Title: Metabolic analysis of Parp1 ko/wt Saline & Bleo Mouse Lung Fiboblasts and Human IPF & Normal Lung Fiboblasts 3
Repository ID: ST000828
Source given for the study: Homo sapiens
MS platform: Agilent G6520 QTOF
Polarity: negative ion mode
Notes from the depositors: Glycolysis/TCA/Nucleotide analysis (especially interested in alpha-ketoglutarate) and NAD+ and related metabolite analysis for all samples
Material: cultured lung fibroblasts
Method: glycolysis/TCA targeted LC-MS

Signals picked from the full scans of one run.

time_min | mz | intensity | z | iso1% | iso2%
2.37 | 516.320 | 5.6e2 | - | - | -
2.38 | 281.249 | 1.0e3 | - | - | -
2.38 | 199.167 | 7.8e2 | - | - | -
2.38 | 373.058 | 7.3e2 | - | - | -
2.38 | 1036.063 | 6.0e2 | - | - | -
2.40 | 417.322 | 8.5e2 | - | - | -
2.40 | 367.213 | 6.3e2 | - | - | -
2.42 | 387.011 | 6.2e2 | - | - | -
2.43 | 469.946 | 9.9e2 | - | - | -
2.43 | 150.009 | 9.5e2 | - | - | -
2.43 | 347.009 | 6.9e2 | - | - | -
2.45 | 221.151 | 6.6e2 | - | - | -
2.48 | 183.004 | 1.2e3 | - | - | -
2.48 | 129.091 | 1.1e3 | - | - | -
2.50 | 283.051 | 9.4e2 | - | - | -
2.50 | 593.976 | 9.2e2 | - | - | -
2.51 | 754.540 | 1.4e3 | - | - | -
2.51 | 357.930 | 1.2e3 | - | - | -
2.51 | 1046.006 | 1.2e3 | - | - | -
2.51 | 305.247 | 1.1e3 | - | - | -
2.51 | 481.963 | 9.6e2 | - | - | -
2.51 | 390.827 | 8.7e2 | - | - | -
2.51 | 800.536 | 8.2e2 | - | - | -
2.51 | 388.826 | 7.2e2 | - | - | -
2.51 | 219.041 | 6.8e2 | - | - | -
2.51 | 962.996 | 6.4e2 | - | - | -
2.51 | 882.995 | 6.4e2 | - | - | -
2.51 | 709.504 | 6.1e2 | - | - | -
2.51 | 924.046 | 5.7e2 | - | - | -
2.53 | 754.546 | 1.6e3 | - | - | -
2.53 | 822.572 | 1.5e3 | - | - | -
2.53 | 1008.003 | 1.5e3 | 1 | 31 | -
2.53 | 116.971 | 1.5e3 | - | - | -
2.53 | 152.930 | 1.4e3 | - | - | -
2.53 | 603.957 | 1.1e3 | - | - | -
2.53 | 884.006 | 1.1e3 | - | - | -
2.53 | 821.567 | 1.1e3 | - | - | -
2.53 | 843.555 | 9.9e2 | - | - | -
2.53 | 700.618 | 9.0e2 | - | - | -
2.53 | 249.030 | 9.0e2 | - | - | -
2.53 | 840.003 | 8.9e2 | - | - | -
2.53 | 683.597 | 8.0e2 | - | - | -
2.53 | 656.567 | 7.9e2 | 1 | 57 | -
2.53 | 92.927 | 7.7e2 | - | - | -
2.53 | 806.570 | 7.4e2 | - | - | -
2.55 | 281.245 | 1.2e3 | - | - | -
2.55 | 322.190 | 1.0e3 | - | - | -
2.55 | 814.529 | 8.8e2 | - | - | -
2.55 | 557.320 | 7.7e2 | - | - | -
2.55 | 824.575 | 7.3e2 | 1 | 74 | -
2.56 | 558.324 | 1.4e3 | - | - | -
2.56 | 516.320 | 1.3e3 | - | - | -
2.56 | 125.039 | 1.2e3 | - | - | -
2.56 | 461.229 | 7.7e2 | - | - | -
2.56 | 560.329 | 5.6e2 | - | - | -
2.58 | 542.335 | 1.6e3 | - | - | -
2.58 | 211.130 | 1.4e3 | - | - | -
2.58 | 305.115 | 1.1e3 | - | - | -
2.58 | 760.539 | 9.6e2 | - | - | -
2.58 | 596.518 | 8.8e2 | - | - | -
2.58 | 234.153 | 8.5e2 | - | - | -
2.58 | 283.116 | 7.9e2 | - | - | -
2.58 | 305.244 | 7.1e2 | - | - | -
2.58 | 687.540 | 6.7e2 | - | - | -
2.58 | 538.351 | 5.7e2 | - | - | -
2.60 | 552.336 | 1.4e3 | - | - | -
2.60 | 544.333 | 9.7e2 | 1 | 38 | -
2.60 | 759.568 | 8.9e2 | - | - | -
2.61 | 846.637 | 1.5e3 | 1 | 58 | 37
2.61 | 356.103 | 1.2e3 | - | - | -
2.61 | 532.296 | 1.1e3 | - | - | -
2.61 | 317.097 | 1.1e3 | - | - | -
2.61 | 868.606 | 1.0e3 | - | - | -
2.61 | 845.632 | 1.0e3 | - | - | -
2.61 | 826.587 | 1.0e3 | - | - | -
2.61 | 852.611 | 9.6e2 | - | - | -
2.61 | 866.587 | 9.4e2 | 1 | 55 | -
2.61 | 602.339 | 9.2e2 | - | - | -
2.61 | 578.313 | 7.4e2 | - | - | -
2.61 | 850.596 | 5.5e2 | - | - | -
2.63 | 150.003 | 1.2e3 | - | - | -
2.63 | 183.073 | 1.1e3 | - | - | -
2.63 | 745.551 | 8.9e2 | - | - | -
2.63 | 994.026 | 7.6e2 | - | - | -
2.63 | 805.599 | 7.6e2 | - | - | -
2.63 | 770.547 | 7.3e2 | - | - | -
2.63 | 841.566 | 7.2e2 | - | - | -
2.63 | 559.328 | 6.8e2 | - | - | -
2.65 | 897.019 | 1.4e3 | - | - | -
2.65 | 303.228 | 1.0e3 | - | - | -
2.65 | 728.546 | 8.1e2 | - | - | -
2.65 | 334.052 | 7.3e2 | - | - | -
2.65 | 174.988 | 6.4e2 | - | - | -
2.65 | 471.183 | 6.2e2 | - | - | -
2.65 | 1092.137 | 6.0e2 | - | - | -
2.65 | 107.049 | 5.9e2 | - | - | -
2.66 | 305.028 | 9.0e2 | - | - | -
2.66 | 208.074 | 7.9e2 | - | - | -
2.66 | 269.248 | 6.4e2 | - | - | -
2.66 | 770.534 | 6.3e2 | - | - | -
2.66 | 212.077 | 6.2e2 | - | - | -
2.68 | 744.550 | 1.6e3 | - | - | -
2.68 | 241.216 | 1.5e3 | - | - | -
2.68 | 1176.235 | 1.3e3 | 1 | 55 | -
2.68 | 332.058 | 9.9e2 | - | - | -
2.68 | 264.158 | 7.6e2 | - | - | -
2.68 | 345.007 | 6.9e2 | - | - | -
2.68 | 982.292 | 6.8e2 | 1 | 82 | -
2.68 | 262.064 | 5.7e2 | - | - | -
2.70 | 700.526 | 1.2e3 | 1 | 59 | -
2.70 | 1062.017 | 9.6e2 | - | - | -
2.70 | 728.533 | 5.8e2 | - | - | -
2.75 | 269.081 | 8.6e2 | - | - | -
2.75 | 708.645 | 5.7e2 | - | - | -
2.76 | 735.525 | 8.4e2 | - | - | -
2.78 | 171.056 | 7.4e2 | - | - | -
2.78 | 473.221 | 7.0e2 | - | - | -
2.78 | 201.039 | 6.2e2 | - | - | -
2.78 | 296.076 | 5.9e2 | - | - | -
2.80 | 284.267 | 1.1e3 | - | - | -
2.80 | 137.035 | 5.9e2 | - | - | -
2.81 | 269.077 | 8.2e2 | - | - | -
2.81 | 347.009 | 7.6e2 | - | - | -
2.81 | 209.068 | 6.2e2 | - | - | -
2.81 | 728.549 | 6.1e2 | - | - | -
2.83 | 225.082 | 6.1e2 | - | - | -
2.83 | 158.124 | 5.9e2 | - | - | -
2.85 | 211.131 | 1.2e3 | - | - | -
2.85 | 112.050 | 7.8e2 | - | - | -
2.86 | 257.078 | 8.3e2 | - | - | -
2.86 | 699.621 | 7.9e2 | - | - | -
2.88 | 1031.014 | 1.1e3 | - | - | -
2.88 | 603.958 | 9.3e2 | - | - | -
2.88 | 243.063 | 7.9e2 | - | - | -
2.88 | 882.014 | 6.0e2 | - | - | -
2.90 | 183.003 | 8.8e2 | - | - | -
2.90 | 388.822 | 6.6e2 | - | - | -
2.90 | 745.553 | 6.2e2 | - | - | -
2.90 | 531.201 | 5.7e2 | - | - | -
2.91 | 161.044 | 7.3e2 | - | - | -
2.95 | 700.614 | 8.3e2 | - | - | -
2.96 | 197.061 | 6.1e2 | - | - | -
2.98 | 462.136 | 6.7e2 | - | - | -
2.98 | 421.129 | 6.4e2 | - | - | -
3.00 | 172.958 | 1.5e3 | - | - | -
3.00 | 463.133 | 7.8e2 | - | - | -
3.00 | 137.035 | 7.0e2 | - | - | -
3.00 | 387.013 | 7.0e2 | - | - | -
3.01 | 335.127 | 1.3e3 | - | - | -
3.01 | 984.988 | 5.9e2 | - | - | -
3.03 | 150.932 | 8.5e2 | - | - | -
3.03 | 866.997 | 5.6e2 | - | - | -
3.05 | 269.247 | 8.3e2 | - | - | -
3.05 | 301.106 | 6.9e2 | - | - | -
3.05 | 116.930 | 6.5e2 | - | - | -
3.05 | 297.067 | 6.5e2 | - | - | -
3.06 | 143.033 | 1.0e3 | - | - | -
3.08 | 135.048 | 9.9e2 | - | - | -
3.08 | 873.559 | 6.2e2 | - | - | -
3.09 | 716.528 | 7.9e2 | - | - | -
3.09 | 303.231 | 7.7e2 | - | - | -
3.11 | 208.070 | 1.3e3 | - | - | -
3.11 | 176.043 | 1.3e3 | - | - | -
3.11 | 833.533 | 5.9e2 | 1 | 76 | -
3.13 | 805.502 | 1.3e3 | - | - | -
3.13 | 242.174 | 1.2e3 | - | - | -
3.13 | 199.077 | 1.1e3 | - | - | -
3.13 | 935.963 | 1.1e3 | - | - | -
3.13 | 387.016 | 7.2e2 | - | - | -
3.13 | 225.078 | 6.2e2 | - | - | -
3.13 | 1043.039 | 5.7e2 | - | - | -
3.13 | 265.006 | 5.6e2 | - | - | -
3.14 | 789.474 | 9.6e2 | - | - | -
3.14 | 811.547 | 6.1e2 | - | - | -
3.16 | 284.269 | 1.4e3 | - | - | -
3.16 | 807.514 | 8.5e2 | - | - | -
3.16 | 783.517 | 6.6e2 | 1 | 65 | -
3.18 | 477.291 | 1.1e3 | - | - | -
3.18 | 244.064 | 1.0e3 | - | - | -
3.18 | 781.507 | 7.5e2 | - | - | -
3.18 | 280.044 | 6.0e2 | - | - | -
3.18 | 809.530 | 5.8e2 | - | - | -
3.19 | 528.307 | 1.1e3 | - | - | -
3.19 | 741.477 | 9.5e2 | - | - | -
3.19 | 157.084 | 6.1e2 | - | - | -
3.19 | 257.079 | 6.0e2 | - | - | -
3.21 | 474.282 | 1.4e3 | - | - | -
3.21 | 765.505 | 1.1e3 | - | - | -
3.21 | 303.070 | 7.5e2 | - | - | -
3.21 | 450.293 | 6.9e2 | - | - | -
3.21 | 982.304 | 6.6e2 | - | - | -
3.21 | 752.544 | 6.1e2 | - | - | -
3.23 | 799.544 | 1.2e3 | 1 | 44 | -
3.23 | 349.239 | 1.0e3 | - | - | -
3.23 | 223.020 | 9.7e2 | - | - | -
3.23 | 739.516 | 6.5e2 | - | - | -
3.23 | 185.154 | 5.7e2 | - | - | -
3.24 | 208.070 | 1.3e3 | - | - | -
3.24 | 131.032 | 5.9e2 | - | - | -
3.26 | 526.292 | 1.3e3 | 1 | 50 | -
3.26 | 176.990 | 9.9e2 | - | - | -
3.26 | 800.547 | 7.0e2 | - | - | -
3.26 | 909.995 | 5.7e2 | - | - | -
3.28 | 870.542 | 6.8e2 | - | - | -
3.29 | 281.248 | 1.5e3 | - | - | -
3.31 | 395.246 | 1.3e3 | - | - | -
3.31 | 439.279 | 8.3e2 | - | - | -
3.31 | 336.226 | 6.8e2 | - | - | -
3.33 | 219.040 | 8.5e2 | - | - | -
3.33 | 137.032 | 6.7e2 | - | - | -
3.33 | 286.106 | 6.2e2 | - | - | -
3.33 | 665.294 | 5.7e2 | - | - | -
3.34 | 467.300 | 7.8e2 | - | - | -
3.36 | 308.196 | 8.4e2 | - | - | -
3.36 | 768.523 | 8.3e2 | - | - | -
3.38 | 1062.017 | 1.2e3 | - | - | -
3.38 | 1007.993 | 1.1e3 | - | - | -
3.38 | 299.002 | 1.0e3 | - | - | -
3.38 | 1176.242 | 9.4e2 | - | - | -
3.38 | 994.027 | 8.7e2 | - | - | -
3.38 | 305.246 | 6.8e2 | - | - | -
3.39 | 425.251 | 1.2e3 | - | - | -
3.39 | 476.276 | 9.6e2 | - | - | -
3.39 | 438.294 | 7.9e2 | - | - | -
3.39 | 498.261 | 7.6e2 | - | - | -
3.41 | 381.232 | 1.4e3 | 1 | 27 | -
3.41 | 395.241 | 8.2e2 | - | - | -
3.41 | 380.986 | 6.7e2 | - | - | -
3.41 | 593.981 | 6.4e2 | - | - | -
3.41 | 717.474 | 6.2e2 | - | - | -
3.41 | 840.001 | 5.6e2 | - | - | -
3.43 | 172.957 | 1.2e3 | - | - | -
3.43 | 177.040 | 7.7e2 | - | - | -
3.44 | 271.087 | 9.1e2 | - | - | -
3.44 | 269.245 | 7.8e2 | - | - | -
3.44 | 411.237 | 6.9e2 | - | - | -
3.46 | 466.300 | 9.0e2 | - | - | -
3.46 | 765.519 | 6.0e2 | - | - | -
3.46 | 485.275 | 6.0e2 | - | - | -
3.48 | 280.044 | 8.0e2 | - | - | -
3.48 | 441.244 | 7.1e2 | - | - | -
3.48 | 152.931 | 7.1e2 | - | - | -
3.48 | 242.174 | 7.0e2 | - | - | -
3.48 | 177.038 | 6.5e2 | - | - | -
3.48 | 199.170 | 5.9e2 | - | - | -
3.48 | 135.042 | 5.8e2 | - | - | -
3.49 | 723.519 | 6.1e2 | - | - | -
3.51 | 367.216 | 1.6e3 | - | - | -
3.51 | 417.211 | 9.5e2 | - | - | -
3.53 | 239.072 | 1.2e3 | - | - | -
3.53 | 717.482 | 6.9e2 | - | - | -
3.53 | 742.539 | 6.7e2 | - | - | -
3.53 | 242.075 | 6.7e2 | - | - | -
3.53 | 723.511 | 5.8e2 | - | - | -
3.54 | 341.198 | 1.3e3 | - | - | -
3.54 | 435.204 | 1.2e3 | - | - | -
3.54 | 235.178 | 8.6e2 | - | - | -
3.54 | 760.526 | 7.3e2 | - | - | -
3.56 | 310.172 | 9.0e2 | - | - | -
3.56 | 441.250 | 8.9e2 | - | - | -
3.56 | 281.161 | 8.2e2 | - | - | -
3.58 | 174.990 | 9.6e2 | - | - | -
3.58 | 130.060 | 6.8e2 | - | - | -
3.58 | 791.507 | 6.3e2 | - | - | -
3.58 | 177.042 | 6.2e2 | - | - | -
3.59 | 381.372 | 1.6e3 | 1 | 36 | -
3.59 | 778.564 | 7.3e2 | - | - | -
3.59 | 792.537 | 6.6e2 | - | - | -
3.59 | 869.533 | 6.5e2 | - | - | -
3.59 | 395.387 | 5.7e2 | - | - | -
3.59 | 211.068 | 5.6e2 | - | - | -
3.61 | 509.216 | 1.2e3 | - | - | -
3.61 | 281.249 | 1.2e3 | - | - | -
3.61 | 176.988 | 7.8e2 | - | - | -
3.61 | 583.269 | 6.2e2 | - | - | -
3.63 | 283.066 | 1.0e3 | - | - | -
3.63 | 347.008 | 8.7e2 | - | - | -
3.63 | 251.141 | 6.0e2 | - | - | -
3.64 | 762.537 | 1.3e3 | - | - | -
3.64 | 425.366 | 7.0e2 | - | - | -
3.64 | 593.974 | 7.0e2 | - | - | -
3.64 | 828.998 | 6.6e2 | - | - | -
3.64 | 503.965 | 6.0e2 | - | - | -
3.64 | 112.985 | 6.0e2 | - | - | -
3.64 | 387.015 | 5.8e2 | - | - | -
3.66 | 1008.004 | 9.4e2 | 1 | 33 | 40
3.66 | 299.001 | 9.4e2 | - | - | -
3.66 | 219.043 | 7.5e2 | - | - | -
3.67 | 437.222 | 9.7e2 | - | - | -
3.67 | 569.255 | 9.5e2 | - | - | -
3.67 | 154.946 | 7.9e2 | - | - | -
3.69 | 365.341 | 1.2e3 | - | - | -
3.69 | 844.522 | 6.9e2 | - | - | -
3.71 | 335.192 | 6.4e2 | - | - | -
3.71 | 280.977 | 5.6e2 | - | - | -
3.72 | 764.520 | 9.4e2 | - | - | -
3.74 | 555.236 | 9.4e2 | - | - | -
3.76 | 242.079 | 8.3e2 | - | - | -
3.76 | 277.154 | 7.8e2 | - | - | -
3.76 | 209.070 | 6.6e2 | - | - | -
3.77 | 337.201 | 8.8e2 | - | - | -
3.77 | 123.043 | 7.7e2 | - | - | -
3.77 | 223.021 | 7.2e2 | - | - | -
3.77 | 791.496 | 7.1e2 | - | - | -
3.77 | 150.931 | 5.8e2 | - | - | -
3.79 | 321.205 | 8.5e2 | - | - | -
3.79 | 353.342 | 7.9e2 | - | - | -
3.79 | 279.227 | 6.5e2 | - | - | -
3.79 | 125.023 | 5.7e2 | - | - | -
3.82 | 307.162 | 1.1e3 | - | - | -
3.82 | 199.167 | 8.8e2 | - | - | -
3.82 | 135.894 | 7.9e2 | - | - | -
3.84 | 251.130 | 1.4e3 | - | - | -
3.84 | 337.309 | 1.1e3 | 1 | 30 | -
3.84 | 135.043 | 6.2e2 | - | - | -
3.84 | 390.269 | 6.1e2 | - | - | -
3.84 | 314.171 | 5.7e2 | - | - | -
3.86 | 467.302 | 9.8e2 | - | - | -
3.86 | 115.039 | 6.1e2 | - | - | -
3.87 | 339.324 | 1.6e3 | 1 | 31 | -
3.87 | 183.010 | 1.1e3 | - | - | -
3.87 | 223.018 | 7.9e2 | - | - | -
3.87 | 397.330 | 7.7e2 | - | - | -
3.87 | 768.541 | 7.1e2 | - | - | -
3.89 | 242.077 | 8.8e2 | - | - | -
3.91 | 263.130 | 1.1e3 | - | - | -
3.91 | 95.013 | 7.0e2 | - | - | -
3.91 | 340.996 | 5.6e2 | - | - | -
3.92 | 335.290 | 6.9e2 | - | - | -
3.92 | 383.314 | 6.1e2 | - | - | -
3.92 | 361.309 | 6.1e2 | - | - | -
3.92 | 149.045 | 6.0e2 | - | - | -
3.94 | 316.115 | 6.1e2 | - | - | -
3.94 | 356.270 | 6.1e2 | - | - | -
3.96 | 419.115 | 1.0e3 | - | - | -
3.96 | 367.107 | 9.9e2 | - | - | -
3.96 | 823.551 | 6.4e2 | - | - | -
3.96 | 499.368 | 6.4e2 | - | - | -
3.96 | 251.136 | 6.1e2 | - | - | -
3.97 | 325.307 | 1.0e3 | - | - | -
3.97 | 315.125 | 7.6e2 | - | - | -
3.99 | 340.990 | 6.7e2 | - | - | -
3.99 | 1006.976 | 6.3e2 | - | - | -
3.99 | 177.037 | 6.1e2 | - | - | -
3.99 | 249.974 | 6.1e2 | - | - | -
4.01 | 112.984 | 6.5e2 | - | - | -
4.02 | 279.157 | 1.4e3 | - | - | -
4.02 | 347.013 | 1.0e3 | - | - | -
4.02 | 223.099 | 9.4e2 | - | - | -
4.02 | 337.210 | 6.0e2 | - | - | -
4.02 | 217.163 | 5.6e2 | - | - | -
4.04 | 219.041 | 1.4e3 | - | - | -
4.04 | 511.325 | 7.9e2 | - | - | -
4.06 | 323.170 | 1.5e3 | - | - | -
4.06 | 422.231 | 1.3e3 | - | - | -
4.06 | 364.215 | 1.0e3 | - | - | -
4.06 | 841.500 | 8.9e2 | - | - | -
4.06 | 335.295 | 6.0e2 | - | - | -
4.06 | 499.361 | 5.5e2 | - | - | -
4.07 | 309.163 | 7.9e2 | - | - | -
4.07 | 465.311 | 7.2e2 | - | - | -
4.09 | 897.017 | 1.2e3 | - | - | -
4.09 | 1007.995 | 1.1e3 | - | - | -
4.09 | 183.007 | 1.1e3 | - | - | -
4.09 | 968.997 | 9.4e2 | - | - | -
4.09 | 593.975 | 8.6e2 | - | - | -
4.09 | 366.217 | 7.7e2 | - | - | -
4.09 | 201.036 | 6.8e2 | - | - | -
4.09 | 345.009 | 6.6e2 | - | - | -
4.09 | 840.002 | 6.6e2 | - | - | -
4.09 | 114.026 | 6.3e2 | - | - | -
4.09 | 298.283 | 6.1e2 | - | - | -
4.11 | 509.314 | 1.5e3 | - | - | -
4.11 | 242.176 | 7.0e2 | - | - | -
4.12 | 319.244 | 1.6e3 | - | - | -
4.12 | 367.235 | 1.1e3 | - | - | -
4.12 | 310.280 | 1.1e3 | - | - | -
4.14 | 422.224 | 8.4e2 | - | - | -
4.14 | 999.009 | 6.8e2 | - | - | -
4.16 | 780.026 | 1.2e3 | - | - | -
4.16 | 868.534 | 7.5e2 | - | - | -
4.16 | 309.168 | 7.3e2 | - | - | -
4.16 | 858.976 | 6.3e2 | - | - | -
4.16 | 387.012 | 5.8e2 | - | - | -
4.16 | 481.966 | 5.7e2 | - | - | -
4.16 | 157.086 | 5.7e2 | - | - | -
4.16 | 181.008 | 5.6e2 | - | - | -
4.17 | 242.081 | 9.5e2 | - | - | -
4.17 | 508.300 | 8.7e2 | - | - | -
4.17 | 152.930 | 7.9e2 | - | - | -
4.17 | 286.268 | 7.0e2 | - | - | -
4.17 | 381.239 | 5.9e2 | - | - | -
4.17 | 211.073 | 5.5e2 | - | - | -
4.19 | 485.310 | 1.1e3 | - | - | -
4.19 | 367.228 | 1.1e3 | - | - | -
4.19 | 176.989 | 9.3e2 | - | - | -
4.19 | 342.212 | 8.4e2 | - | - | -
4.19 | 177.041 | 7.1e2 | - | - | -
4.19 | 316.120 | 6.3e2 | - | - | -
4.21 | 271.227 | 1.3e3 | - | - | -
